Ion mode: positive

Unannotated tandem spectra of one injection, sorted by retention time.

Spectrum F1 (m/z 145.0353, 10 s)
56.9653 30; 84.9598 999; 99.0441 33; 102.9703 244; 120.9809 123; 121.9663 139; 122.0193 224

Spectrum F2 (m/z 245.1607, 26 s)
58.0657 48; 60.0562 55; 69.0703 64; 70.0655 502; 72.0811 569; 74.0604 46; 84.0445 152; 84.0809 537; 86.0602 84; 86.0966 999; 100.0757 310; 101.0712 48; 110.0715 55; 112.0869 69; 113.0347 148; 113.0709 66; 114.0549 50; 115.0867 154; 116.0707 243; 118.0863 122; 128.1069 65; 129.0660 85; 129.1023 370; 130.0864 343; 132.0656 351; 140.0714 59; 143.1181 75; 147.1128 241; 152.0707 56; 158.0925 280; 175.1198 289; 183.1133 65; 185.1287 97; 186.1124 211; 200.1281 194; 228.1361 187

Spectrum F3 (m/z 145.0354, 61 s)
56.9653 34; 84.9599 999; 86.0966 32; 98.0602 31; 99.0442 45; 102.9704 257; 120.9809 124; 121.9662 48; 122.0193 313

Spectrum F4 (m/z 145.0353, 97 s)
56.9654 34; 84.9599 999; 99.0442 47; 102.9704 249; 120.9810 116; 121.9663 65; 122.0194 359

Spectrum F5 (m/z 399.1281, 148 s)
55.0547 41; 56.0499 39; 60.0449 53; 69.0704 39; 70.0655 780; 72.0811 476; 74.0603 60; 84.0445 162; 84.0809 350; 86.0966 999; 87.1000 42; 88.0392 35; 101.0710 52; 102.0551 63; 110.0715 203; 114.0662 57; 116.0706 130; 120.0806 123; 129.0547 51; 129.1023 142; 130.0864 52; 136.0758 135; 141.1020 107; 143.1176 46; 158.0920 34; 169.0973 66; 169.1336 140; 173.1291 35; 175.1192 36; 183.1497 117; 187.1443 56; 200.1393 61; 229.1540 45; 268.1645 39; 279.0837 36; 399.1251 585

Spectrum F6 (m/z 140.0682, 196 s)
56.9653 530; 74.0968 604; 97.9914 32; 111.9684 37; 114.0891 45; 116.9655 95; 116.9724 32; 140.0684 999

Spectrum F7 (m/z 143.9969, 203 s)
56.9653 109; 62.9295 35; 70.0130 125; 79.0181 917; 84.9599 999; 88.0233 641; 97.0285 36; 98.0966 30; 102.9704 229; 120.0237 52; 120.9810 106; 121.9663 221; 122.0194 150

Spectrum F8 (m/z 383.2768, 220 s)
56.9163 12; 84.0807 13; 86.0968 19; 113.8699 12; 175.9937 12; 287.2308 12; 291.0780 19; 383.2777 999

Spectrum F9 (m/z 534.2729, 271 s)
393.2109 39; 411.2205 160; 429.2318 258; 447.2416 784; 448.2458 107; 465.2528 999; 466.2577 135; 483.2625 53; 493.2455 54; 511.2583 125

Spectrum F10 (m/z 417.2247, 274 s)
81.0701 66; 86.0966 39; 86.9115 30; 95.0853 58; 107.0856 30; 121.1009 30; 280.8647 36; 332.1235 42; 366.2546 35; 417.2205 999

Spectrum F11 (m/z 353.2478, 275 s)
83.0857 124; 95.0855 150; 101.0597 60; 121.1010 58; 123.0803 64; 143.0856 261; 145.1012 160; 157.1015 152; 169.1012 103; 171.1170 107; 183.1167 130; 185.1330 107; 193.1010 64; 197.1323 85; 199.1482 107; 209.1326 191; 211.1483 65; 223.1490 79; 225.1639 219; 227.1435 135; 235.1483 710; 236.1518 58; 245.1535 288; 249.1638 95; 253.1586 535; 261.1637 96; 271.1692 765; 272.1721 76; 285.1844 203; 297.1846 316; 311.2003 108; 317.2263 425; 318.2302 66; 335.2370 541; 336.2396 78; 353.2500 999

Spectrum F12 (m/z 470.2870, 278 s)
81.0700 43; 95.0855 34; 105.0699 32; 145.1015 31; 159.1170 58; 355.2636 66; 429.2624 999; 430.2668 146; 437.2748 49; 437.7760 51; 447.2402 137; 448.2458 54

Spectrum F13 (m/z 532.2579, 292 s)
381.3162 40; 445.2261 282; 463.2366 999; 464.2382 109; 481.2488 319; 486.2507 30

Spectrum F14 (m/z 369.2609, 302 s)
105.0699 127; 369.2614 999

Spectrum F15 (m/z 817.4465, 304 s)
355.2643 142; 373.2737 34; 409.1621 999; 410.1665 101; 811.5707 32

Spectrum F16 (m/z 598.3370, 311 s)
146.0602 55; 162.0551 999; 163.0586 51; 190.0500 444; 208.0606 762; 209.0643 50

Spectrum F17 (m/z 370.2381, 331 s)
57.9361 22; 61.0917 25; 90.9766 56; 95.0856 36; 135.9345 25; 268.2625 369; 306.2398 331; 370.2386 999

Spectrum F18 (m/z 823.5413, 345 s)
67.0717 49; 169.1747 60; 344.7040 57; 386.2727 55; 413.2352 265; 430.2392 64; 431.2523 999; 432.2595 119; 449.2575 704; 467.2675 98; 621.9694 60; 655.2985 52

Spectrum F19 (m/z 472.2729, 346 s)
80.9481 468; 81.0702 57; 153.8791 42; 264.2459 48; 318.7941 56; 332.0492 51; 339.1092 48; 375.9274 53; 413.2335 389; 431.2474 599; 449.2576 999; 450.2632 95; 467.2698 102

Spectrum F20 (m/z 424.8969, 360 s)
90.9767 999; 220.9349 628; 288.9214 316

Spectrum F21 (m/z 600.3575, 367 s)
84.9599 45; 127.0396 41; 140.0679 37; 160.9583 33; 176.1636 33; 444.4187 30; 559.3304 186; 577.3412 999; 578.3427 199; 595.3561 53

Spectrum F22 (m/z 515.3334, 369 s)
59.9903 47; 90.9767 84; 95.0857 91; 126.0222 136; 135.1171 58; 159.8414 59; 315.7943 68; 396.0906 64; 515.3300 999

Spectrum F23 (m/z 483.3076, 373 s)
63.0603 22; 80.9484 28; 90.9771 29; 174.1300 28; 300.0778 30; 311.2590 43; 332.3977 25; 333.2400 56; 338.2337 28; 437.2638 345; 483.3039 999

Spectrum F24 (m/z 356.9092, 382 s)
90.9767 999; 158.9644 52; 220.9349 614; 288.9222 169

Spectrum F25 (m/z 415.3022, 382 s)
66.9593 15; 80.9480 99; 81.8944 16; 90.9766 104; 100.0672 16; 115.0366 310; 220.9348 29; 381.7350 21; 415.3033 999

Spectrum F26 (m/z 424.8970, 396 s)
90.9767 999; 158.9648 33; 220.9349 616; 288.9223 265

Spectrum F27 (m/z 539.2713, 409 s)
115.9882 43; 145.0861 37; 155.0109 39; 198.9743 999; 362.2261 37; 394.7554 36; 403.1743 44; 447.2251 494; 539.2732 185

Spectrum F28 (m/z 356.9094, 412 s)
90.9767 999; 220.9347 560; 288.9217 167

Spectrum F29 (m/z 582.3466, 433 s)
68.0521 52; 79.0313 60; 84.9597 64; 145.0860 70; 167.1440 61; 168.9693 61; 541.3193 125; 559.3311 999; 560.3304 103

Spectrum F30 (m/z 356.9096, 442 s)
90.9767 999; 220.9349 593; 220.9551 31; 288.9217 215

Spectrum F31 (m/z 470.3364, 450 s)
90.9767 42; 116.0298 20; 129.9875 95; 295.7370 22; 321.2767 629; 322.2782 44; 456.2705 39; 470.3369 999

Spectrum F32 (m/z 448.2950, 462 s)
90.9767 65; 107.9666 48; 158.9646 58; 299.2336 374; 448.2948 999

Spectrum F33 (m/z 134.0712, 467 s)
68.0590 18; 71.0295 31; 88.0760 18; 89.0019 97; 90.0008 575; 91.0007 166; 98.0072 69; 99.0060 450; 100.0058 142; 101.0111 43; 101.9636 21; 105.0699 45; 108.0111 25; 119.9571 166; 120.9653 32; 121.9568 39; 134.0712 999

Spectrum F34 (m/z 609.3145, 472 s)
64.9778 52; 90.9766 132; 124.9377 58; 145.0855 45; 269.0160 999; 325.2096 36; 329.2808 35; 396.9567 39; 447.2252 433; 448.2278 39; 511.6104 43; 609.3192 72

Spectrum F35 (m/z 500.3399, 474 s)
60.0514 38; 89.9033 39; 90.9766 73; 189.9559 43; 218.1178 174; 242.1180 147; 361.2582 49; 372.2172 999; 373.2208 166; 484.3050 92; 485.3104 177; 500.3418 49

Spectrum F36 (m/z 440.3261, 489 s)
51.9095 29; 54.9540 25; 63.0887 30; 90.9766 253; 111.1335 35; 158.0347 79; 158.9642 53; 305.2808 75; 317.8020 35; 440.3262 999

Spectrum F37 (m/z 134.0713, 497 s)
64.9277 34; 74.1084 16; 74.9235 20; 87.1000 28; 89.0022 76; 90.0008 376; 91.0006 90; 98.0076 34; 99.0061 354; 100.0059 90; 101.0112 29; 117.9598 21; 119.9570 99; 134.0714 999

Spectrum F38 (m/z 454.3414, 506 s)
57.9328 23; 90.9767 56; 99.9744 28; 102.1061 28; 172.0490 129; 182.8949 49; 305.2813 59; 454.3419 999

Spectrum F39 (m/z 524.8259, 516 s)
72.9093 64; 85.9490 54; 90.9767 77; 184.8893 999; 252.8769 698; 320.8635 331; 383.4320 80
